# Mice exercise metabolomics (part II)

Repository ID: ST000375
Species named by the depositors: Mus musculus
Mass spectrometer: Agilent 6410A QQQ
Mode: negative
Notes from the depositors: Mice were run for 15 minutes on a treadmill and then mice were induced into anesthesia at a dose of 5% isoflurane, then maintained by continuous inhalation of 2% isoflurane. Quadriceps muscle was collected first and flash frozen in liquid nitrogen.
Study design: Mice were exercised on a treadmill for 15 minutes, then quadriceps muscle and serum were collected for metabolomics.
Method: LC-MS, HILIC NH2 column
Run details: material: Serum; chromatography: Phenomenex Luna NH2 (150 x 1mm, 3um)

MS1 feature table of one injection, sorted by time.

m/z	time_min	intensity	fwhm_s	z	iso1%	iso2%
188.949	22.13	2.0e3	6	-	-	-
208.079	22.15	3.2e3	7	-	-	-
233.054	22.15	2.7e3	35	-	-	-
274.893	22.15	1.6e3	8	-	-	-
285.055	22.18	2.7e3	19	-	-	-
176.053	22.22	3.5e3	20	-	-	-
132.944	22.23	4.7e3	199	-	-	-
254.912	22.23	2.2e3	6	-	-	-
255.241	22.27	2.9e3	42	1	22	-
122.976	22.27	2.5e3	19	-	-	-
188.942	22.27	1.8e3	7	-	-	-
122.975	22.28	2.2e3	209	-	-	-
220.895	22.30	2.5e3	42	-	-	-
94.987	22.30	2.2e3	105	-	-	-
176.938	22.32	2.8e3	26	-	-	-
294.897	22.32	1.9e3	24	-	-	-
352.862	22.35	1.9e3	14	-	-	-
270.888	22.37	3.9e3	38	-	-	-
285.106	22.40	2.3e3	34	-	-	-
335.907	22.40	2.0e3	7	-	-	-
141.023	22.42	2.7e3	134	-	-	-
270.937	22.45	1.9e3	115	-	-	-
249.029	22.45	1.7e3	19	-	-	-
188.945	22.50	1.8e3	23	-	-	-
338.904	22.50	1.7e3	24	-	-	-
254.965	22.52	2.6e3	63	-	-	-
121.035	22.55	1.7e3	38	-	-	-
176.936	22.57	3.0e3	12	-	-	-
192.911	22.58	4.2e3	129	1	9	-
414.872	22.62	1.7e3	26	-	-	-
285.052	22.65	2.6e3	30	-	-	-
286.920	22.65	2.4e3	37	-	-	-
177.046	22.67	2.0e3	40	-	-	-
176.938	22.68	3.1e3	119	-	-	-
59.020	22.68	2.2e3	137	-	-	-
247.062	22.68	1.9e3	62	-	-	-
121.036	22.70	1.6e3	118	-	-	-
208.077	22.77	3.0e3	39	-	-	-
114.933	22.77	2.4e3	92	-	-	-
272.888	22.78	1.7e3	26	-	-	-
233.051	22.82	2.7e3	8	-	-	-
254.910	22.82	2.5e3	62	-	-	-
188.947	22.85	1.8e3	26	-	-	-
255.240	22.90	2.7e3	14	1	23	-
196.914	22.92	1.8e3	7	-	-	-
138.948	22.95	3.7e3	154	-	-	-
285.105	23.00	2.5e3	19	-	-	-
233.052	23.03	2.8e3	14	-	-	-
293.899	23.07	3.0e3	59	-	-	-
214.921	23.12	2.8e3	35	-	-	-
196.916	23.13	2.2e3	8	-	-	-
177.049	23.13	1.8e3	45	-	-	-
137.944	23.20	2.3e3	103	-	-	-
216.928	23.22	1.7e3	113	-	-	-
272.893	23.23	1.7e3	6	-	-	-
352.868	23.25	3.1e3	6	-	-	-
253.030	23.25	2.5e3	36	-	-	-
233.055	23.28	2.7e3	39	-	-	-
177.045	23.32	2.2e3	27	-	-	-
255.240	23.33	2.9e3	31	-	-	-
208.076	23.37	3.6e3	51	-	-	-
193.062	23.40	1.8e3	80	-	-	-
412.829	23.42	2.0e3	8	-	-	-
272.890	23.42	1.7e3	26	-	-	-
270.888	23.48	4.3e3	104	-	-	-
288.917	23.48	1.7e3	42	-	-	-
208.078	23.50	3.3e3	17	-	-	-
247.063	23.50	2.1e3	23	-	-	-
255.242	23.52	2.6e3	10	-	-	-
253.027	23.52	2.3e3	18	-	-	-
214.918	23.52	2.2e3	7	-	-	-
233.055	23.53	2.7e3	12	-	-	-
210.923	23.55	6.4e3	54	-	-	-
274.889	23.55	3.4e3	79	-	-	-
398.869	23.55	2.1e3	57	1	22	-
288.918	23.57	1.7e3	29	-	-	-
208.942	23.58	2.1e3	98	-	-	-
196.912	23.58	1.9e3	19	-	-	-
247.067	23.60	2.1e3	13	-	-	-
254.966	23.62	2.8e3	14	-	-	-
257.933	23.65	1.8e3	137	-	-	-
234.930	23.67	4.2e3	118	-	-	-
134.980	23.73	2.7e3	131	-	-	-
414.877	23.75	2.2e3	53	-	-	-
270.938	23.78	1.7e3	10	-	-	-
258.929	23.82	6.6e3	108	-	-	-
430.841	23.88	2.0e3	67	-	-	-
196.916	23.88	1.9e3	12	-	-	-
285.054	23.90	3.0e3	58	-	-	-
966.001	23.93	4.8e3	282	-	-	-
259.929	23.93	1.8e3	24	-	-	-
220.896	23.93	1.6e3	61	-	-	-
398.869	23.97	2.1e3	46	-	-	-
177.048	24.05	2.0e3	8	-	-	-
285.056	24.08	3.1e3	10	-	-	-
285.106	24.08	2.8e3	29	-	-	-
318.898	24.10	1.7e3	19	-	-	-
274.889	24.13	3.4e3	32	-	-	-
168.971	24.17	2.0e3	215	-	-	-
312.907	24.17	1.9e3	62	-	-	-
